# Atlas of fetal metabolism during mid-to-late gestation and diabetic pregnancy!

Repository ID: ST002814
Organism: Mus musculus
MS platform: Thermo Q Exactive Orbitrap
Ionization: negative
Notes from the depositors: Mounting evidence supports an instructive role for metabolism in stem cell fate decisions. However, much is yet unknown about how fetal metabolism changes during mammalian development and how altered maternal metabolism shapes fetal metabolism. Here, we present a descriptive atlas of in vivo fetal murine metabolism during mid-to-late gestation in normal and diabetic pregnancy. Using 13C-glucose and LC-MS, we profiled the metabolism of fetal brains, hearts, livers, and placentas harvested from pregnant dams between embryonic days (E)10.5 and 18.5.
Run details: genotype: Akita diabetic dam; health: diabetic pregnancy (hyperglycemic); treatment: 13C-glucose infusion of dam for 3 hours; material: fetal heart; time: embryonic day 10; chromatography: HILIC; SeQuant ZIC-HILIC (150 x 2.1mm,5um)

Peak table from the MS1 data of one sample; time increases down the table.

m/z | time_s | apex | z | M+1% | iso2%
120.020 | 152 | 1.4e5 | - | - | -
126.055 | 152 | 1.2e5 | - | - | -
131.033 | 152 | 1.2e5 | - | - | -
161.034 | 152 | 1.1e5 | - | - | -
120.957 | 152 | 8.7e4 | - | - | -
187.060 | 152 | 5.8e4 | - | - | -
156.995 | 155 | 2.5e5 | - | - | -
121.995 | 155 | 2.1e5 | - | - | -
111.007 | 155 | 1.4e5 | - | - | -
111.044 | 155 | 1.0e5 | - | - | -
96.008 | 155 | 9.8e4 | - | - | -
169.024 | 155 | 7.4e4 | - | - | -
152.034 | 155 | 7.4e4 | - | - | -
234.043 | 155 | 5.5e4 | - | - | -
176.038 | 159 | 1.6e5 | - | - | -
78.041 | 159 | 1.2e5 | - | - | -
158.081 | 159 | 9.3e4 | - | - | -
112.039 | 159 | 8.5e4 | - | - | -
185.035 | 159 | 7.1e4 | - | - | -
217.071 | 159 | 6.5e4 | - | - | -
226.108 | 159 | 6.1e4 | - | - | -
167.056 | 162 | 2.3e5 | - | - | -
242.982 | 162 | 2.0e5 | - | - | -
125.034 | 162 | 1.7e5 | - | - | -
119.024 | 162 | 1.5e5 | - | - | -
122.035 | 162 | 1.4e5 | - | - | -
250.036 | 162 | 1.3e5 | - | - | -
116.958 | 162 | 8.3e4 | - | - | -
633.316 | 162 | 7.3e4 | - | - | -
189.076 | 162 | 5.4e4 | - | - | -
181.024 | 165 | 1.2e5 | - | - | -
205.025 | 165 | 8.3e4 | - | - | -
358.064 | 165 | 6.5e4 | - | - | -
280.215 | 165 | 6.1e4 | - | - | -
197.022 | 165 | 5.8e4 | - | - | -
253.086 | 165 | 5.0e4 | - | - | -
206.046 | 168 | 1.9e5 | - | - | -
192.032 | 168 | 1.4e5 | - | - | -
161.081 | 168 | 8.4e4 | - | - | -
208.064 | 168 | 7.8e4 | - | - | -
188.938 | 168 | 5.9e4 | - | - | -
231.134 | 168 | 5.8e4 | - | - | -
188.034 | 168 | 5.1e4 | - | - | -
235.118 | 171 | 8.1e4 | - | - | -
143.034 | 171 | 7.3e4 | - | - | -
297.097 | 171 | 5.1e4 | - | - | -
165.031 | 171 | 4.6e4 | - | - | -
272.018 | 171 | 3.9e4 | - | - | -
136.014 | 175 | 2.5e5 | - | - | -
155.070 | 175 | 2.4e5 | - | - | -
171.065 | 175 | 1.9e5 | - | - | -
115.002 | 175 | 1.3e5 | - | - | -
122.023 | 175 | 1.2e5 | - | - | -
154.062 | 175 | 1.1e5 | - | - | -
315.134 | 175 | 8.8e4 | - | - | -
147.065 | 175 | 8.8e4 | - | - | -
377.141 | 175 | 7.6e4 | - | - | -
151.006 | 175 | 6.3e4 | - | - | -
265.147 | 175 | 5.8e4 | - | - | -
220.935 | 175 | 5.4e4 | - | - | -
381.202 | 175 | 4.5e4 | - | - | -
199.060 | 178 | 2.1e5 | - | - | -
151.015 | 178 | 1.5e5 | - | - | -
122.966 | 178 | 9.8e4 | - | - | -
227.066 | 178 | 8.8e4 | - | - | -
183.029 | 178 | 8.1e4 | - | - | -
112.022 | 178 | 5.8e4 | - | - | -
130.057 | 178 | 5.5e4 | - | - | -
213.030 | 178 | 5.4e4 | - | - | -
185.154 | 178 | 5.1e4 | - | - | -
237.133 | 178 | 5.0e4 | - | - | -
233.102 | 178 | 3.2e4 | - | - | -
153.031 | 181 | 7.8e4 | - | - | -
162.030 | 181 | 7.7e4 | - | - | -
167.053 | 181 | 3.0e4 | - | - | -
217.003 | 184 | 1.2e5 | - | - | -
153.980 | 184 | 6.0e4 | - | - | -
135.986 | 184 | 4.9e4 | - | - | -
355.097 | 184 | 3.6e4 | - | - | -
220.146 | 184 | 3.0e4 | - | - | -
213.011 | 187 | 1.1e5 | - | - | -
198.953 | 187 | 1.1e5 | - | - | -
162.076 | 187 | 8.3e4 | - | - | -
215.046 | 187 | 5.1e4 | - | - | -
177.022 | 187 | 4.7e4 | - | - | -
168.065 | 187 | 4.6e4 | - | - | -
185.044 | 187 | 4.3e4 | - | - | -
89.041 | 187 | 3.5e4 | - | - | -
359.030 | 187 | 3.2e4 | - | - | -
116.927 | 187 | 3.1e4 | - | - | -
156.942 | 187 | 3.0e4 | - | - | -
410.041 | 187 | 2.5e4 | - | - | -
261.054 | 187 | 1.8e4 | - | - | -
182.954 | 190 | 9.3e4 | - | - | -
182.899 | 190 | 5.6e4 | - | - | -
217.119 | 190 | 5.4e4 | - | - | -
136.039 | 190 | 4.5e4 | - | - | -
252.087 | 190 | 4.3e4 | - | - | -
197.962 | 190 | 4.0e4 | - | - | -
219.000 | 190 | 3.8e4 | - | - | -
231.004 | 190 | 3.5e4 | - | - | -
249.149 | 190 | 2.5e4 | - | - | -
207.065 | 194 | 1.6e5 | - | - | -
204.066 | 194 | 1.6e5 | 1 | 17 | -
119.975 | 194 | 5.2e4 | - | - | -
182.945 | 194 | 3.3e4 | - | - | -
166.021 | 194 | 2.8e4 | - | - | -
267.145 | 194 | 2.6e4 | - | - | -
185.117 | 194 | 2.0e4 | - | - | -
157.063 | 194 | 2.0e4 | - | - | -
136.990 | 197 | 5.4e4 | - | - | -
114.935 | 197 | 3.9e4 | - | - | -
210.080 | 197 | 2.8e4 | - | - | -
159.029 | 197 | 2.5e4 | - | - | -
138.940 | 197 | 1.9e4 | - | - | -
116.933 | 197 | 1.9e4 | - | - | -
154.013 | 200 | 1.4e5 | - | - | -
182.929 | 200 | 6.0e4 | - | - | -
183.030 | 200 | 5.7e4 | - | - | -
336.898 | 200 | 5.6e4 | - | - | -
353.102 | 200 | 2.9e4 | - | - | -
470.008 | 200 | 2.5e4 | - | - | -
451.172 | 200 | 2.3e4 | - | - | -
260.129 | 200 | 1.7e4 | - | - | -
266.089 | 203 | 1.5e5 | 1 | 11 | -
139.014 | 203 | 1.2e5 | - | - | -
182.954 | 203 | 1.1e5 | - | - | -
429.190 | 203 | 7.4e4 | - | - | -
142.997 | 203 | 4.6e4 | - | - | -
179.034 | 203 | 3.7e4 | - | - | -
262.066 | 203 | 3.3e4 | - | - | -
105.054 | 203 | 3.3e4 | - | - | -
288.071 | 203 | 2.5e4 | - | - | -
223.075 | 203 | 2.4e4 | - | - | -
180.029 | 206 | 4.4e4 | - | - | -
184.935 | 206 | 3.5e4 | - | - | -
438.216 | 206 | 3.5e4 | - | - | -
160.014 | 206 | 3.4e4 | - | - | -
218.094 | 206 | 2.5e4 | - | - | -
128.070 | 206 | 2.1e4 | - | - | -
100.039 | 206 | 2.0e4 | - | - | -
244.129 | 206 | 1.8e4 | - | - | -
231.041 | 206 | 1.7e4 | - | - | -
236.092 | 206 | 1.6e4 | - | - | -
240.085 | 209 | 1.6e5 | 1 | 10 | -
198.003 | 209 | 1.4e5 | - | - | -
114.055 | 209 | 1.2e5 | - | - | -
322.076 | 209 | 7.9e4 | - | - | -
163.070 | 209 | 6.8e4 | - | - | -
128.009 | 209 | 5.5e4 | - | - | -
182.045 | 209 | 3.6e4 | - | - | -
146.081 | 209 | 3.1e4 | - | - | -
325.107 | 209 | 3.0e4 | - | - | -
232.924 | 209 | 2.8e4 | - | - | -
132.928 | 209 | 2.6e4 | - | - | -
485.199 | 209 | 2.4e4 | - | - | -
212.001 | 209 | 2.4e4 | - | - | -
479.123 | 209 | 2.2e4 | - | - | -
477.176 | 209 | 1.9e4 | - | - | -
254.079 | 209 | 1.8e4 | - | - | -
166.065 | 209 | 1.7e4 | - | - | -
90.017 | 212 | 2.2e5 | - | - | -
200.001 | 212 | 1.3e5 | - | - | -
392.068 | 212 | 1.0e5 | - | - | -
198.076 | 212 | 7.8e4 | - | - | -
400.053 | 212 | 7.2e4 | - | - | -
173.044 | 212 | 5.0e4 | - | - | -
132.011 | 212 | 4.1e4 | - | - | -
184.952 | 212 | 3.7e4 | - | - | -
215.067 | 212 | 3.4e4 | - | - | -
321.080 | 212 | 2.1e4 | - | - | -
162.067 | 212 | 2.1e4 | - | - | -
205.036 | 212 | 2.0e4 | - | - | -
437.213 | 216 | 1.4e5 | - | - | -
182.938 | 216 | 1.3e5 | - | - | -
281.098 | 216 | 8.3e4 | - | - | -
184.967 | 216 | 6.6e4 | - | - | -
163.017 | 216 | 5.4e4 | - | - | -
218.068 | 216 | 4.0e4 | - | - | -
218.114 | 216 | 3.2e4 | - | - | -
440.140 | 216 | 3.1e4 | - | - | -
344.111 | 216 | 2.9e4 | - | - | -
218.112 | 216 | 2.8e4 | - | - | -
182.950 | 216 | 2.8e4 | - | - | -
114.018 | 216 | 2.3e4 | - | - | -
269.079 | 216 | 2.1e4 | - | - | -
399.057 | 216 | 1.9e4 | - | - | -
160.948 | 216 | 1.5e4 | - | - | -
136.006 | 216 | 1.5e4 | - | - | -
194.048 | 219 | 1.8e5 | 1 | 10 | -
121.015 | 219 | 1.5e5 | - | - | -
177.076 | 219 | 9.6e4 | - | - | -
88.039 | 219 | 5.1e4 | - | - | -
153.018 | 219 | 3.1e4 | - | - | -
163.026 | 219 | 2.6e4 | - | - | -
257.924 | 219 | 2.4e4 | - | - | -
456.234 | 219 | 1.8e4 | - | - | -
160.097 | 219 | 1.5e4 | - | - | -
125.000 | 222 | 2.5e5 | - | - | -
462.191 | 222 | 1.6e5 | 1 | 23 | -
